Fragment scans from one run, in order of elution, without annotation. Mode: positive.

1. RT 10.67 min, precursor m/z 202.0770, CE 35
58.0648 (5), 93.8924 (3), 202.0769 (100)

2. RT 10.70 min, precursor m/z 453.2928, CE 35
95.0167 (12), 109.0484 (11), 155.8457 (12), 367.0000 (12), 436.2679 (13), 453.2919 (100)

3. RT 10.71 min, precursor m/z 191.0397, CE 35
57.0024 (32), 58.0649 (33), 117.8699 (31), 191.0397 (100)

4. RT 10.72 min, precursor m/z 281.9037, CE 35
69.9838 (54), 90.9762 (100), 103.0888 (49), 107.0409 (47), 219.0936 (50)

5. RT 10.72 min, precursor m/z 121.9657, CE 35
50.9587 (70), 65.0329 (100), 83.0108 (89), 91.0558 (76)

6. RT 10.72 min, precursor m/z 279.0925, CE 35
64.2124 (56), 82.9444 (56), 147.3390 (63), 147.3483 (57), 147.3585 (100), 147.3673 (73), 147.3765 (68), 173.4640 (81), 256.2039 (54), 268.4771 (51)

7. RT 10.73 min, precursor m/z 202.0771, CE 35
70.0648 (6), 97.9333 (3), 102.0911 (3), 202.0770 (100)

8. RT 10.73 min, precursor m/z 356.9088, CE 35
70.0647 (59), 90.9763 (100), 110.8544 (38), 118.9462 (38), 174.1771 (45), 193.0561 (39), 218.9840 (48), 220.9338 (95), 281.3140 (37), 318.2953 (44)

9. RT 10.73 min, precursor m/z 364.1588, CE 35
62.0069 (9), 133.0848 (8), 136.0716 (8), 364.1586 (100)

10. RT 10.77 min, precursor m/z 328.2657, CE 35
75.0256 (44), 93.0362 (59), 98.9836 (100), 117.0722 (28), 169.0342 (18), 239.3003 (22), 245.7576 (20), 254.1463 (18), 312.1660 (18)

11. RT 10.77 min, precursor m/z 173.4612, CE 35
60.1977 (18), 61.6475 (18), 86.7965 (19), 91.0539 (17), 151.2430 (17), 173.4599 (100)

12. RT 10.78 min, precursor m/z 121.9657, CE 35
72.1057 (87), 88.8939 (93), 97.0253 (100)

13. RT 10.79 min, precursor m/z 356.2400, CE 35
70.0647 (28), 73.0281 (22), 90.9764 (28), 120.9461 (16), 129.1017 (25), 164.8810 (25), 195.9748 (18), 206.8830 (21), 220.9334 (23), 356.2396 (100)

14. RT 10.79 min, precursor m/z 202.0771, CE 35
69.0239 (3), 72.0803 (5), 85.0620 (4), 125.1115 (3), 202.0769 (100)

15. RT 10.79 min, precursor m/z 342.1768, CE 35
70.0648 (100), 72.9909 (75), 84.8876 (71), 127.0860 (71), 145.1169 (83), 238.1500 (74), 273.9538 (67)

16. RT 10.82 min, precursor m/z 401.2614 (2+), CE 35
89.0593 (24), 173.4550 (33), 173.4644 (100), 202.6085 (15), 275.4969 (16), 282.3713 (18), 286.6140 (22), 291.3146 (19), 362.4236 (19), 428.0140 (18)

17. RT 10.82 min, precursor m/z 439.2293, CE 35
65.9418 (50), 70.0207 (48), 70.0648 (87), 72.9862 (47), 127.0859 (100), 201.2156 (49), 272.1331 (53), 310.7780 (48), 439.2293 (70)

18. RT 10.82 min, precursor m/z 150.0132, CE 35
53.4117 (100), 57.6832 (97), 62.4882 (79), 62.9814 (83), 65.1189 (82), 71.8152 (70), 81.1441 (80), 97.6554 (75), 107.2718 (73), 129.4062 (70)

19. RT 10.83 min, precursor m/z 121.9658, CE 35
53.3503 (81), 59.6411 (100), 70.3844 (92), 75.5736 (86), 75.5775 (87), 85.1803 (88), 86.6964 (98), 99.4464 (85), 114.4776 (93)

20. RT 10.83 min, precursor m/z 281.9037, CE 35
90.9761 (100), 165.0271 (53), 252.2753 (48), 253.2567 (54), 279.9137 (47)

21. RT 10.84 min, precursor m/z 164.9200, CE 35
52.7495 (91), 52.7852 (79), 54.8110 (83), 61.3232 (76), 66.1343 (71), 80.4992 (89), 100.8343 (66), 102.2253 (75), 117.1874 (72), 130.5613 (100)

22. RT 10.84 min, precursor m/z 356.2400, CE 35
70.0647 (34), 90.9761 (23), 129.1018 (21), 207.1395 (19), 240.2009 (18), 243.0935 (18), 247.1676 (18), 249.9487 (18), 277.0025 (18), 356.2399 (100)

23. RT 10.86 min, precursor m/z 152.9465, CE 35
59.9439 (75), 91.0983 (62), 108.0435 (100)

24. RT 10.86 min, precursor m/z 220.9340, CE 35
90.9762 (100), 104.0210 (19), 114.8839 (17), 128.1674 (19), 154.1199 (18), 162.2064 (22), 216.8843 (19)

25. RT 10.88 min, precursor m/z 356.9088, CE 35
70.0649 (39), 75.9630 (30), 90.9761 (100), 101.0994 (29), 148.0076 (33), 158.9633 (34), 189.1730 (28), 193.8997 (31), 220.9336 (78), 293.3269 (30)

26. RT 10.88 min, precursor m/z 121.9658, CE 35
93.0571 (100), 94.0647 (72)

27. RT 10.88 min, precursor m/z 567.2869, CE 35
77.9115 (32), 89.0593 (79), 133.0852 (60), 173.0363 (43), 173.9242 (38), 226.7786 (32), 286.3369 (32), 303.1936 (34), 531.6543 (41), 567.2871 (100)

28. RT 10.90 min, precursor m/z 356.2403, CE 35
74.0882 (53), 74.0907 (49), 90.9762 (100), 201.8855 (42), 220.9334 (62), 280.8832 (45), 318.3825 (44), 339.8395 (57), 356.2396 (62)

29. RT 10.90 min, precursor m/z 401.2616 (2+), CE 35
89.0592 (36), 173.4565 (89), 173.4656 (65), 186.8142 (30), 190.0366 (30), 331.3579 (33), 401.2614 (100), 423.9885 (35), 450.5459 (34), 584.6620 (31)

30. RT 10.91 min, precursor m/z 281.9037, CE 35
59.0343 (65), 90.9761 (100), 96.0880 (67), 134.0959 (69), 185.8910 (67)

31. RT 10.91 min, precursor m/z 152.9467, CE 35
84.1099 (100), 107.0004 (74), 108.0436 (84), 122.9429 (88), 125.0707 (88), 126.0472 (77)

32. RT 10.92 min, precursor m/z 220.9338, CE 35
68.0081 (23), 80.0630 (21), 90.9762 (100), 105.9934 (20), 196.1721 (22), 215.2393 (23)

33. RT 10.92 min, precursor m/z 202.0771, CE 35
72.0804 (10), 102.0909 (4), 114.1018 (10), 202.0769 (100)

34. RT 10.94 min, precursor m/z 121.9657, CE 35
60.0149 (100), 76.0425 (78), 103.9044 (90)

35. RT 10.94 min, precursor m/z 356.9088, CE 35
90.9761 (100), 220.9335 (37), 320.1862 (27)

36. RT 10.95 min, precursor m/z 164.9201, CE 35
58.9909 (99), 70.9489 (76), 98.0360 (87), 112.1519 (77), 145.1180 (82), 146.0835 (74), 159.9513 (100)

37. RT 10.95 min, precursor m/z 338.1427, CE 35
66.9700 (9), 94.1236 (10), 104.1152 (9), 172.9693 (9), 210.0592 (8), 338.1423 (100)

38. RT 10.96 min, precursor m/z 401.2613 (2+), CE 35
89.0592 (37), 173.4613 (100), 227.2506 (23), 313.0441 (21), 462.2119 (22), 481.8901 (23), 601.4177 (24), 683.1387 (23), 691.7942 (21), 741.5402 (25)

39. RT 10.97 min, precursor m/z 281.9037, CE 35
59.7805 (48), 125.8239 (52), 147.3448 (70), 147.3558 (83), 147.3640 (66), 147.3757 (50), 147.3833 (48), 160.4879 (47), 173.4592 (100), 255.9981 (53)

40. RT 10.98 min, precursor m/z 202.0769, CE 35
55.4753 (3), 77.4811 (4), 87.9188 (3), 110.7572 (3), 122.3889 (3), 172.7588 (3), 173.4641 (9), 193.3561 (3), 195.8741 (4), 202.0769 (100)

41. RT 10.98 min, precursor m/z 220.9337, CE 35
68.6686 (23), 87.4860 (20), 89.8207 (21), 90.9761 (100), 130.2172 (20), 141.4996 (21), 143.9944 (20), 168.3490 (22), 173.4646 (49), 215.4118 (22)

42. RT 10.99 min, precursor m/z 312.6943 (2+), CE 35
93.4553 (24), 105.3646 (25), 121.4191 (23), 129.1019 (24), 139.0850 (25), 173.4575 (100), 173.4666 (48), 300.3218 (23), 362.0908 (23), 472.1134 (24)

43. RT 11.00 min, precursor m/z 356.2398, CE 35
61.9016 (11), 70.0647 (27), 90.9763 (31), 140.0812 (13), 149.1109 (13), 192.0151 (12), 211.1542 (23), 227.8922 (14), 268.1765 (17), 356.2396 (100)

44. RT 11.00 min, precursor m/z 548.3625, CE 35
89.0592 (84), 102.0021 (64), 127.0500 (54), 128.1246 (53), 133.0851 (100), 466.1367 (64)

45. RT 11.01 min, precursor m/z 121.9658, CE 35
51.0488 (58), 56.0539 (55), 60.0151 (66), 94.0648 (100)

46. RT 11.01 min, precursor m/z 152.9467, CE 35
98.9922 (70), 117.1275 (80), 125.0702 (100), 139.1715 (67)

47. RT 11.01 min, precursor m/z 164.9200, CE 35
68.0405 (49), 97.1703 (69), 102.8930 (63), 147.3350 (61), 147.3448 (83), 147.3537 (81), 147.3623 (100), 147.3717 (60), 147.3802 (52), 147.3890 (59)

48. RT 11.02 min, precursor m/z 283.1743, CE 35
56.0916 (29), 58.5752 (27), 60.8334 (30), 70.0647 (100), 122.6446 (27), 127.0860 (34), 173.4576 (58), 173.4661 (53), 204.3676 (31), 214.3424 (28)

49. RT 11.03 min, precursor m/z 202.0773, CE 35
54.9169 (3), 55.0057 (3), 67.9459 (4), 68.0536 (3), 202.0769 (100)

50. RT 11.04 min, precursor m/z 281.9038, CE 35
90.9762 (70), 97.4397 (60), 147.3334 (58), 147.3434 (66), 147.3527 (100), 147.3622 (98), 147.3721 (79), 147.3800 (75), 152.0427 (55), 173.4623 (89)

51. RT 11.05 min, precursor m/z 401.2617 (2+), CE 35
109.7930 (16), 133.0855 (21), 143.4230 (16), 144.9793 (22), 173.4605 (100), 201.5121 (22), 300.6536 (22), 331.7154 (24), 385.9368 (23), 416.3051 (24)

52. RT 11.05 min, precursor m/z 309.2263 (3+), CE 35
173.4632 (100), 185.8457 (28), 282.3983 (28), 285.1599 (29), 324.7337 (31), 334.4761 (29), 398.1567 (29), 412.5961 (32), 655.7128 (33), 881.9344 (33)

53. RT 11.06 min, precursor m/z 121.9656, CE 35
71.4080 (57), 76.4010 (48), 78.4889 (49), 93.0568 (100)

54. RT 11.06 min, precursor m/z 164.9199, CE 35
62.9814 (85), 90.0530 (87), 92.0166 (87), 107.0809 (90), 112.9234 (79), 124.0571 (100), 134.1086 (70), 137.8866 (78), 141.9129 (75), 164.9196 (94)

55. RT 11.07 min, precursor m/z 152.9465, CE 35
50.8307 (47), 70.0066 (59), 97.5456 (59), 119.7907 (49), 125.0703 (51), 147.3272 (60), 147.3460 (77), 147.3545 (100), 147.3646 (88), 147.3742 (52)

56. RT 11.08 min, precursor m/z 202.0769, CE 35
64.9374 (3), 81.1049 (4), 142.1420 (3), 202.0769 (100)

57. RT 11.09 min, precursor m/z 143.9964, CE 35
55.0305 (81), 55.9000 (91), 77.0602 (100)

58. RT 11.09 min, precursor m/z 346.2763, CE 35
75.0257 (100), 93.0361 (88), 117.0723 (32), 151.9673 (27), 293.0947 (32), 303.8622 (35), 304.2296 (77)

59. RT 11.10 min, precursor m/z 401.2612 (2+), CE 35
89.0592 (57), 133.0853 (44), 173.4560 (62), 173.4651 (81), 398.2824 (34), 401.2614 (100), 478.1674 (35), 486.7468 (38), 529.0827 (33), 729.0553 (42)

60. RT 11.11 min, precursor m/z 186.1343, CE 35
57.0697 (35), 63.0385 (16), 70.0647 (100), 81.0643 (16)

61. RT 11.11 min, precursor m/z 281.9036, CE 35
90.9761 (100), 165.8433 (32), 212.1332 (32)

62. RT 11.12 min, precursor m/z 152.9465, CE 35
52.0034 (75), 53.9290 (77), 94.0191 (78), 103.0540 (78), 115.0063 (73), 130.0164 (100)

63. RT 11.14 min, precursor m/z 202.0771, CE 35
61.0737 (3), 67.0309 (3), 202.0767 (100)

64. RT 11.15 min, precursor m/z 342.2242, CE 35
70.0647 (34), 87.0436 (48), 125.8658 (35), 127.0857 (42), 191.7713 (31), 342.2238 (100)

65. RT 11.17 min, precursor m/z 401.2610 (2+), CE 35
89.0593 (41), 133.0853 (47), 168.3470 (30), 173.4582 (55), 337.3254 (34), 401.2608 (100), 494.8689 (34), 584.3665 (39), 632.9521 (33), 646.6954 (31)

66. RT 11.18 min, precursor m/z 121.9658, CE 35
63.9753 (74), 120.1118 (100)

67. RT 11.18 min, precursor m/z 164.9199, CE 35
56.0494 (92), 77.9784 (81), 80.0308 (95), 132.0135 (100), 158.8288 (86)

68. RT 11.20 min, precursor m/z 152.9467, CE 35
59.1669 (95), 61.2765 (89), 72.8369 (100)

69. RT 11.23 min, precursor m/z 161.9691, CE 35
50.7132 (88), 50.7964 (100), 52.4823 (78), 52.8372 (80), 55.2997 (79), 58.9197 (83), 61.6775 (85), 66.3327 (94), 115.5704 (84), 126.9387 (90)

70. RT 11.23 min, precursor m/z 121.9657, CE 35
87.0911 (95), 93.0571 (100), 94.0645 (99), 96.9769 (86)

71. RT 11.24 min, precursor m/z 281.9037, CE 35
74.9512 (62), 90.9763 (100), 107.0798 (55), 208.2146 (59)

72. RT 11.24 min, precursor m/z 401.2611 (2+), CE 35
89.0592 (40), 133.0852 (66), 147.3494 (57), 147.3588 (100), 147.3682 (40), 173.4559 (35), 173.4634 (71), 334.8309 (37), 401.2616 (38), 461.4658 (36)

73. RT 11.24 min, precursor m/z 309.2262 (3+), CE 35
146.8065 (24), 162.6285 (24), 173.4564 (100), 173.4656 (93), 257.8750 (44), 265.8044 (30), 350.3733 (27), 405.9903 (29), 425.1489 (31), 894.4406 (34)

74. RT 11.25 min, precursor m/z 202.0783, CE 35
67.9187 (3), 96.0920 (3), 102.0909 (3), 175.8412 (3), 183.0103 (3), 202.0769 (100)

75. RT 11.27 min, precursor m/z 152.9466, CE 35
127.9564 (53), 147.3193 (51), 147.3390 (51), 147.3466 (91), 147.3562 (100), 147.3658 (74), 147.3748 (64), 147.3845 (67), 147.3927 (53), 149.8814 (48)

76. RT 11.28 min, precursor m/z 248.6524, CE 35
58.9796 (17), 70.0647 (100), 72.9634 (18), 81.8702 (18), 84.9503 (19), 122.8877 (16), 210.9959 (20)

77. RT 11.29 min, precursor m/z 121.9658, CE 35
80.0492 (79), 93.0570 (100)

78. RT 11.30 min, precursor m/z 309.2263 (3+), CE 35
147.3447 (43), 147.3539 (68), 147.3626 (65), 147.3724 (49), 173.4640 (67), 257.8760 (100), 350.4983 (42), 583.4434 (39), 594.5269 (44), 696.8998 (41)

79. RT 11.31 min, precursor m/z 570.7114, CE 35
79.1094 (63), 89.0589 (85), 98.0125 (67), 111.0568 (86), 133.0854 (100), 169.8235 (75), 448.7422 (76)

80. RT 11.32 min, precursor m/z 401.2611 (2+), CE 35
89.0591 (93), 147.3486 (74), 147.3577 (95), 147.3663 (66), 147.3749 (41), 147.3848 (42), 173.4601 (100), 190.5405 (46), 302.5750 (54), 729.6453 (52)

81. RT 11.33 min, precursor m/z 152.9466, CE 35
51.9868 (46), 66.6519 (46), 123.7116 (47), 147.3326 (56), 147.3405 (61), 147.3514 (95), 147.3605 (100), 147.3693 (54), 147.3795 (48), 147.3876 (48)

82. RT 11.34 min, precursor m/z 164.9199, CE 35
67.0160 (96), 88.0202 (98), 113.0648 (100), 119.9032 (82)

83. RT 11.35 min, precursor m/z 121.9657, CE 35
86.9410 (44), 94.0647 (100)

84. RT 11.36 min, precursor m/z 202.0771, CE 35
74.8667 (3), 105.6946 (3), 137.4365 (4), 170.6980 (3), 173.4622 (9), 202.0769 (100)

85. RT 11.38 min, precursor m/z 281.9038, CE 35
69.0580 (87), 69.9811 (64), 90.9762 (100), 117.0226 (79), 125.1077 (90), 224.1886 (80)

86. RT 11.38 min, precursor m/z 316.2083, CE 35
68.9807 (44), 100.1183 (42), 143.1065 (40), 172.9785 (46), 316.2075 (100)

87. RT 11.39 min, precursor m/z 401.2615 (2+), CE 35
147.3307 (60), 147.3392 (66), 147.3490 (77), 147.3585 (100), 147.3675 (96), 147.3769 (63), 173.4634 (99), 255.8557 (64), 425.1710 (61), 442.5893 (72)

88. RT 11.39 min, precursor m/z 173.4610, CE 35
50.6803 (42), 52.2213 (38), 52.5125 (40), 53.5210 (42), 68.5600 (39), 94.5918 (42), 101.6601 (37), 111.7623 (39), 120.5887 (45), 173.4647 (100)

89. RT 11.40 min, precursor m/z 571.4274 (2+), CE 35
166.7181 (35), 173.4563 (100), 173.4654 (99), 194.5695 (34), 203.1356 (34), 556.4751 (40), 812.0590 (34), 828.9276 (38), 872.7250 (38), 1134.8010 (37)

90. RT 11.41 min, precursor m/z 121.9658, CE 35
93.0569 (76), 94.0646 (100), 113.1196 (88)

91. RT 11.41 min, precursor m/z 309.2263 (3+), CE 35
147.3426 (41), 147.3523 (52), 147.3608 (100), 147.3786 (47), 173.4602 (86), 183.4088 (42), 366.9405 (42), 393.5145 (40), 401.3699 (39), 426.2075 (42)

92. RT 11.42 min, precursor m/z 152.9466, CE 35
51.9324 (94), 103.1056 (100), 104.8637 (86), 108.0437 (97), 128.0702 (90)

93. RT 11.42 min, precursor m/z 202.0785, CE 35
62.0761 (3), 64.9699 (3), 72.9866 (3), 155.9406 (3), 193.0656 (5), 202.0769 (100)

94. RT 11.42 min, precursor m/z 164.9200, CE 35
60.8259 (78), 62.8563 (74), 69.6060 (79), 78.8657 (70), 101.5983 (96), 109.8638 (100), 122.3216 (75), 125.3242 (90), 131.0906 (83), 131.5904 (78)

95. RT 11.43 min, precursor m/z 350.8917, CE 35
89.0593 (63), 90.9761 (100), 180.8211 (52), 319.1093 (55)

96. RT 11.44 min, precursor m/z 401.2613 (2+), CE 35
89.0592 (42), 115.4727 (20), 164.0969 (22), 173.4548 (42), 173.4641 (100), 194.1056 (25), 208.8761 (26), 216.8231 (27), 273.7482 (30), 385.0380 (31)

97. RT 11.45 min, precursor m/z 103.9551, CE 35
58.0649 (64), 60.0802 (40), 62.9287 (100), 65.0370 (35), 70.8868 (39), 93.1071 (35)

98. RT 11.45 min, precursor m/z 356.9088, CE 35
90.9761 (100), 166.0910 (32), 193.8808 (32), 198.7719 (33), 220.9338 (63), 288.9217 (56), 296.2940 (31)

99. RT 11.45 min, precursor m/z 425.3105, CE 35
96.9820 (63), 145.9160 (67), 160.1164 (57), 172.8803 (70), 220.9334 (89), 288.9204 (100), 341.7031 (73), 405.1942 (80)

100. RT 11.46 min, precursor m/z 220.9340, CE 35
58.0647 (29), 81.0090 (28), 90.9762 (100), 117.0693 (39), 119.8834 (28), 178.7837 (36)

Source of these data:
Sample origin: Homo sapiens
Acquired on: Obitrap ID-X Tribrid
Decomposition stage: Fresh
Material: tibial bone
Method: HILIC, positive ESI, metabolomics
Clinical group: deceased body donor
Time: 2-10 days (fresh, pre-placement)
Dataset: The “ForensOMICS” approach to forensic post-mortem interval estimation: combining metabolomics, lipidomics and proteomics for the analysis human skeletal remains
